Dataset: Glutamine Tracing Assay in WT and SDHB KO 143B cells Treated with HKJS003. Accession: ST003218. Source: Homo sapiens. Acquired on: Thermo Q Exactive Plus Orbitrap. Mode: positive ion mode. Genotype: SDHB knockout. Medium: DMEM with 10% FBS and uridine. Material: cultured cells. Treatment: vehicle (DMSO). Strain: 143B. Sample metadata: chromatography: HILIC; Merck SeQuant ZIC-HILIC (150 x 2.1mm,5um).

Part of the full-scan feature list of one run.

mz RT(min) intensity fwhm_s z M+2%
74.097 0.20 5.5e6 6 - -
114.067 0.32 5.5e5 20 - -
74.097 0.39 5.5e6 12 - -
104.107 0.39 8.9e5 19 - -
114.067 0.44 5.5e5 10 - -
104.107 0.71 1.2e6 6 - -
74.097 0.73 6.3e6 25 - -
88.076 0.73 3.2e6 35 - -
74.097 0.90 5.0e6 4 - -
74.097 0.93 4.9e6 10 - -
114.067 0.93 5.7e5 12 - -
74.097 0.98 5.4e6 18 - -
131.163 1.07 2.0e6 73 1 -
114.067 1.10 5.9e5 23 - -
74.097 1.12 5.7e6 34 - -
157.170 1.27 2.4e6 54 1 -
104.107 1.27 1.4e6 6 - -
88.076 1.37 2.9e6 10 - -
104.107 1.51 1.0e6 6 - -
74.097 1.78 5.5e6 51 - -
154.990 1.78 8.2e5 4 - -
339.290 1.88 1.5e6 9 1 3
663.454 1.95 9.3e5 10 1 10
680.481 1.95 6.6e5 10 1 17
766.538 1.95 6.1e5 9 1 -
724.528 1.95 5.1e5 10 1 20
391.284 1.98 9.9e6 10 1 -
149.024 1.98 3.4e6 10 1 -
436.342 1.98 2.8e6 10 1 4
87.399 1.98 6.7e5 7 - -
190.050 1.98 6.3e5 10 - -
279.159 1.98 5.8e5 12 1 -
832.585 2.00 2.3e6 13 1 -
792.590 2.00 1.1e6 16 1 -
784.585 2.02 5.8e6 16 1 -
808.585 2.02 4.6e6 14 1 -
782.570 2.02 3.6e6 13 1 -
806.569 2.02 2.5e6 13 1 -
834.600 2.02 1.6e6 14 1 -
794.605 2.02 1.6e6 16 1 -
780.554 2.02 1.0e6 14 1 -
536.166 2.02 1.0e6 16 1 28
610.185 2.02 9.9e5 17 1 36
766.574 2.02 7.6e5 14 1 -
744.554 2.02 7.4e5 17 1 -
836.615 2.02 7.2e5 16 1 -
830.569 2.02 5.5e5 12 1 -
760.585 2.05 2.3e7 22 1 19
786.601 2.05 2.0e7 19 1 19
732.554 2.05 1.7e7 16 1 22
758.570 2.05 1.5e7 14 1 -
744.590 2.05 3.2e6 19 1 -
810.600 2.05 2.6e6 17 1 -
768.590 2.05 2.5e6 17 1 -
730.539 2.05 2.3e6 13 1 -
704.523 2.05 2.2e6 13 1 -
393.286 2.05 2.2e6 10 1 -
706.538 2.05 2.1e6 16 1 24
746.569 2.05 1.7e6 19 1 16
770.605 2.05 1.7e6 19 1 -
772.585 2.05 1.6e6 17 1 -
756.554 2.05 1.4e6 13 1 -
84.509 2.05 1.1e6 22 1 -
796.620 2.05 1.0e6 20 1 23
376.259 2.05 1.0e6 10 1 -
87.400 2.05 9.9e5 16 - -
81.395 2.05 8.6e5 16 - -
84.285 2.05 7.3e5 14 - -
716.559 2.05 7.2e5 17 1 -
718.539 2.05 7.1e5 14 1 -
678.507 2.05 6.6e5 14 1 31
742.574 2.05 5.0e5 17 1 -
718.575 2.07 5.6e6 19 1 18
354.091 2.07 7.2e5 10 1 -
774.598 2.07 6.1e5 23 - -
684.203 2.07 5.2e5 26 1 -
184.074 2.10 7.0e5 24 - -
814.632 2.10 6.7e5 27 1 24
692.559 2.10 6.2e5 22 1 18
772.621 2.12 1.9e6 24 1 -
789.616 2.12 1.2e6 27 1 13
431.095 2.12 1.2e6 10 1 -
746.606 2.14 7.0e6 26 1 13
701.560 2.14 1.0e6 16 1 -
675.544 2.17 5.5e5 14 1 16
703.575 2.19 3.9e6 22 1 19
269.165 2.22 6.1e5 10 1 -
221.154 2.22 5.4e5 12 1 -
524.372 2.24 2.7e6 10 1 9
774.636 2.24 1.1e6 30 1 14
352.132 2.24 5.3e5 9 1 -
335.106 2.26 1.7e7 9 1 4
160.043 2.26 1.6e7 9 1 5
380.164 2.26 9.9e6 9 1 5
176.071 2.26 9.4e6 9 1 -
522.356 2.26 4.4e6 10 1 -
114.038 2.26 1.4e6 9 1 -
510.392 2.26 1.3e6 10 1 7
434.339 2.26 8.5e5 10 1 -
508.376 2.26 8.3e5 12 1 -
357.088 2.26 6.9e5 9 1 -
480.345 2.26 6.4e5 10 1 -
496.340 2.31 5.7e6 10 1 10
494.324 2.31 6.1e5 10 1 -
273.091 2.34 4.6e6 13 1 2
482.361 2.34 2.9e6 10 1 9
309.127 2.34 1.4e6 10 1 4
300.290 2.36 3.0e6 13 1 2
282.279 2.36 1.3e6 13 1 -
83.061 2.36 6.0e5 236 - -
343.296 2.43 5.6e5 9 1 -
176.074 2.51 7.4e5 6 - -
239.149 2.53 5.3e5 6 - -
104.071 2.58 5.1e5 80 - -
74.097 2.63 5.0e6 13 - -
114.092 2.68 5.2e5 19 1 -
74.097 2.72 5.2e6 10 - -
160.076 2.75 9.2e6 13 1 1
246.076 2.77 5.6e5 28 - -
74.097 2.80 5.5e6 9 - -
88.076 2.80 2.9e6 12 - -
104.107 2.89 1.1e6 15 - -
88.076 2.94 3.0e6 12 - -
114.067 2.94 5.9e5 81 - -
74.097 3.02 5.5e6 20 - -
298.097 3.07 3.5e6 19 1 13
181.108 3.09 5.0e5 19 - -
136.062 3.14 6.5e5 69 - -
174.055 3.16 1.1e6 23 1 -
79.022 3.21 4.1e6 10 1 6
88.076 3.21 2.8e6 6 - -
279.091 3.21 6.2e5 19 1 -
123.056 3.31 1.2e7 12 1 -
79.022 3.31 4.2e6 15 1 6
167.093 3.38 1.3e7 15 1 -
88.076 3.38 3.0e6 26 - -
74.097 3.41 5.2e6 16 - -
113.108 3.41 5.5e5 13 - -
263.096 3.50 7.2e5 18 1 5
144.982 3.50 5.8e5 6 - -
131.163 3.55 5.7e5 10 - -
178.123 3.60 1.3e7 64 1 -
456.126 3.60 1.3e6 45 - -
246.170 3.60 1.1e6 22 - -
136.062 3.75 5.0e5 17 - -
124.040 3.82 1.2e6 9 1 -
113.108 3.82 5.4e5 54 - -
74.097 3.84 5.3e6 22 - -
170.081 3.87 5.0e7 13 1 -
152.071 3.87 6.2e6 13 1 -
88.076 3.87 3.1e6 34 - -
271.075 3.87 3.0e6 22 1 4
114.067 3.87 7.5e5 74 - -
134.060 3.89 1.1e6 10 1 -
79.022 3.89 5.3e5 10 - -
124.040 3.92 1.1e6 12 - -
150.055 3.97 9.0e5 15 1 -
168.066 3.97 8.9e5 16 1 -
104.107 4.04 1.7e6 7 1 -
86.097 4.04 1.3e6 6 - -
232.154 4.09 6.0e6 25 1 16
74.097 4.09 4.7e6 7 1 -
335.106 4.21 6.3e5 29 1 7
88.076 4.26 2.9e6 13 - -
268.104 4.28 2.1e6 17 1 15
104.107 4.33 7.7e5 22 - -
222.116 4.35 1.7e6 20 1 5
104.071 4.38 5.5e5 29 - -
202.108 4.52 2.5e6 22 1 -
184.097 4.52 9.3e5 23 1 -
220.118 4.55 8.0e7 22 1 1
242.100 4.55 1.2e7 20 1 1
104.071 4.55 5.7e5 6 - -
90.056 4.55 5.4e5 24 - -
136.062 4.57 2.3e6 16 1 12
170.081 4.57 1.9e6 16 1 -
152.071 4.57 5.3e5 17 - -
114.067 4.59 7.8e6 7 - -
113.108 4.62 5.2e5 16 - -
114.067 4.64 2.7e7 6 - -
198.087 4.64 2.6e6 22 - -
353.117 4.64 8.8e5 29 - -
74.097 4.67 5.3e6 12 - -
88.076 4.67 3.0e6 16 - -
86.097 4.71 5.2e5 10 - -
136.048 4.74 1.5e6 11 1 -
114.067 4.76 5.1e7 11 1 -
118.065 4.76 1.1e6 7 - -
227.125 4.76 9.5e5 10 1 -
115.064 4.76 6.1e5 13 - -
218.139 4.79 4.7e6 19 1 -
83.061 4.79 5.9e5 56 - -
144.081 4.81 1.8e6 6 - -
131.049 4.81 8.4e5 6 - -
120.076 4.86 8.6e5 9 1 -
166.086 4.91 1.6e8 13 1 -
120.081 4.91 1.1e8 11 1 -
121.084 4.91 1.0e7 11 1 -
103.055 4.91 6.6e6 10 1 -
144.081 4.91 3.8e6 10 1 -
118.065 4.91 3.2e6 13 1 9
149.060 4.91 1.5e6 14 1 -
190.086 4.91 1.4e6 13 1 -
131.049 4.91 1.2e6 9 1 -
107.050 4.91 1.0e6 11 - -
207.113 4.91 1.0e6 11 1 -
91.055 4.91 6.6e5 14 1 -
74.097 4.93 6.0e6 17 - -
234.077 4.93 3.4e6 19 1 4
250.051 4.93 9.0e5 22 1 -
86.061 4.93 6.3e5 17 - -
88.076 4.95 3.7e6 16 - -
167.084 4.95 8.4e5 13 1 -
166.081 4.95 7.7e5 14 - -
120.077 4.95 6.5e5 7 - -
158.118 4.95 5.7e5 13 1 -
210.050 4.98 1.1e6 19 1 -
241.155 4.98 5.0e5 19 1 -
141.066 5.05 7.5e5 17 - -
113.108 5.05 5.6e5 17 - -
139.098 5.10 1.9e6 14 1 -
86.097 5.17 1.2e6 6 - -
133.105 5.22 5.1e5 4 - -
86.097 5.24 4.7e6 7 - -
112.051 5.24 1.3e6 16 1 6
113.048 5.24 8.9e5 12 1 -
87.094 5.27 1.1e6 6 - -
134.102 5.31 7.6e5 6 - -
228.098 5.31 6.0e5 19 1 -
86.097 5.36 3.0e7 9 1 -
209.092 5.36 1.4e6 13 1 -
176.066 5.39 6.5e5 29 1 -
132.102 5.41 1.1e8 13 1 -
86.097 5.41 3.8e7 13 1 -
87.094 5.41 6.4e6 10 - -
173.129 5.41 9.8e5 14 1 -
104.071 5.41 8.8e5 57 - -
221.092 5.41 7.2e5 16 1 -
124.087 5.46 5.3e5 19 - -
74.097 5.48 6.2e6 29 - -
101.108 5.53 5.7e5 14 - -
86.097 5.58 2.6e7 6 - -
168.090 5.58 4.5e6 16 1 -
120.081 5.58 3.0e6 6 1 -
166.086 5.58 2.2e6 6 1 -
220.118 5.58 2.1e6 6 - -
154.990 5.58 1.2e6 6 - -
89.055 5.58 1.0e6 17 - -
248.090 5.60 4.8e6 17 1 1
88.076 5.60 3.3e6 33 - -
136.064 5.60 2.0e6 19 - -
226.108 5.62 8.5e6 19 1 1
133.105 5.62 5.9e6 7 - -
133.032 5.62 9.1e5 4 - -
190.074 5.62 7.3e5 17 - -
264.064 5.62 6.4e5 19 - -
204.123 5.65 3.7e7 16 1 2
87.100 5.65 3.0e6 7 - -
132.097 5.65 8.2e5 16 - -
104.053 5.67 8.9e5 4 - -
130.087 5.67 6.6e5 16 - -
123.056 5.67 6.5e5 26 - -
132.108 5.67 5.8e5 9 - -
86.097 5.70 5.6e7 14 1 1
133.105 5.70 6.8e6 13 - -
141.066 5.70 1.1e6 16 1 -
133.099 5.72 2.1e7 16 1 -
87.094 5.72 1.1e7 14 1 -
132.098 5.72 5.8e5 9 - -
80.050 5.72 5.1e5 16 - -
113.108 5.74 9.0e5 49 - -
132.106 5.74 6.9e5 16 - -
83.061 5.74 5.6e5 71 - -
87.100 5.77 2.7e6 9 1 -
118.090 5.77 6.1e5 16 - -
118.082 5.77 5.8e5 17 - -
74.097 5.79 6.8e6 23 - -
118.087 5.82 1.0e8 14 1 -
150.058 5.82 5.1e7 13 1 4
133.032 5.82 1.8e7 13 1 5
104.053 5.82 5.5e6 10 1 5
151.062 5.82 2.6e6 14 1 5
151.055 5.82 1.0e6 14 - -
102.055 5.82 8.1e5 10 1 -
104.107 5.84 1.2e6 6 - -
205.097 5.86 1.6e7 14 1 1
249.061 5.86 7.3e5 16 1 -
227.079 5.86 6.4e5 14 1 -
194.022 5.86 5.1e5 17 - -
188.071 5.89 1.7e7 14 1 -
146.060 5.89 7.8e5 14 1 -
74.097 5.91 8.4e6 7 - -
119.090 5.91 3.1e6 6 - -
196.098 5.91 2.5e6 16 1 4
218.080 5.91 1.5e6 14 - -
250.051 5.91 8.2e5 34 - -
88.076 5.93 3.3e6 33 - -
131.163 5.93 8.2e5 108 - -
139.050 5.96 1.4e6 7 1 -
146.165 5.98 6.1e5 66 - -
74.097 6.01 8.2e6 7 - -
139.050 6.03 1.7e6 10 1 -
74.097 6.15 9.2e6 12 1 -
112.051 6.15 1.0e6 15 1 -
282.120 6.15 8.0e5 15 1 -
128.954 6.27 8.6e5 23 - -
72.081 6.27 8.5e5 32 - -
123.041 6.30 5.5e5 40 1 -
88.076 6.32 3.4e6 26 - -
74.097 6.37 1.2e7 20 - -
72.081 6.37 3.8e6 4 - -
148.097 6.39 5.0e5 17 - -
104.071 6.42 1.6e6 22 1 -
203.139 6.42 1.0e6 13 1 6
73.078 6.42 6.9e5 4 - -
90.092 6.42 5.9e5 114 - -
130.086 6.42 5.4e5 7 - -
244.079 6.44 9.1e5 17 1 -
72.081 6.47 2.5e7 10 - -
119.084 6.47 4.7e6 6 1 -
86.097 6.47 1.2e6 46 - -
118.082 6.49 5.3e5 14 - -
119.090 6.51 4.0e6 12 1 14
130.086 6.51 9.2e5 10 1 -
116.071 6.51 6.1e5 6 - -
288.203 6.51 5.9e5 19 1 -
118.087 6.54 7.3e7 14 1 -
119.084 6.54 5.3e6 12 1 10
73.078 6.54 2.3e6 12 - -
132.102 6.54 2.3e6 9 - -
113.108 6.54 1.8e6 48 - -
73.085 6.54 1.2e6 13 - -
162.050 6.54 9.8e5 17 - -
159.113 6.54 6.2e5 14 1 -
146.165 6.56 7.5e5 27 - -
72.081 6.59 2.6e7 12 1 -
117.074 6.61 8.0e5 4 - -
139.123 6.63 9.0e5 51 - -
111.092 6.63 6.3e5 20 - -
90.092 6.63 5.9e5 10 - -
74.079 6.66 1.7e6 6 - -
73.078 6.66 1.0e6 6 - -
83.061 6.66 5.4e5 49 - -
132.102 6.68 2.1e6 9 - -
306.081 6.68 6.0e5 14 - -
70.066 6.71 4.2e6 6 - -
146.165 6.71 8.3e5 20 - -
119.081 6.73 9.2e6 11 - -
75.076 6.73 3.9e6 7 - -
74.079 6.73 3.6e6 4 - -
121.082 6.73 1.9e6 4 - -
147.044 6.73 9.6e5 6 - -
117.074 6.75 8.0e6 14 1 22
71.063 6.78 1.0e6 9 - -
157.097 6.78 6.2e5 13 1 -
116.071 6.80 1.2e8 14 1 2
121.088 6.80 6.0e7 14 1 -
122.085 6.80 5.2e7 13 - -
117.068 6.80 1.5e7 14 1 14
119.081 6.80 1.1e7 7 1 23
120.078 6.80 9.6e6 14 - -
70.066 6.80 5.7e6 7 1 16
74.079 6.80 5.0e6 6 - -
72.081 6.80 1.6e6 6 - -
73.070 6.80 8.3e5 13 - -
225.173 6.80 6.4e5 98 - -
75.076 6.83 4.8e6 9 - -
120.084 6.83 2.6e6 13 - -
119.049 6.83 1.5e6 10 - -
91.055 6.83 9.9e5 10 - -
250.051 6.85 1.3e6 26 1 -
137.079 6.85 8.1e5 16 - -
116.067 6.85 7.0e5 14 - -
189.123 6.85 6.9e5 14 - -
182.081 6.87 3.3e7 17 1 1
136.076 6.87 9.1e6 17 1 -
123.044 6.87 3.2e6 17 1 -
147.044 6.87 1.8e6 13 1 -
158.092 6.87 5.3e5 14 - -
165.055 6.90 8.2e6 17 1 -
170.093 6.90 6.3e6 19 1 -
234.077 6.90 2.8e6 46 - -
226.045 6.90 1.9e6 22 1 -
95.050 6.90 5.9e5 16 - -
72.081 6.92 1.2e6 22 - -
158.154 6.94 2.0e6 88 - -
74.097 6.97 1.3e7 22 - -
139.123 6.97 1.1e6 17 - -
132.102 6.99 1.6e6 13 - -
146.165 6.99 9.0e5 10 - -
74.097 7.04 1.2e7 4 - -
128.071 7.04 2.2e6 13 1 -
128.954 7.04 5.0e5 6 - -
74.097 7.07 1.2e7 4 - -
111.092 7.09 6.6e5 17 - -
123.041 7.09 6.2e5 46 - -
74.097 7.14 1.3e7 6 - -
132.102 7.16 1.4e6 6 - -
116.071 7.19 7.5e5 23 - -
162.113 7.21 3.4e7 13 1 1
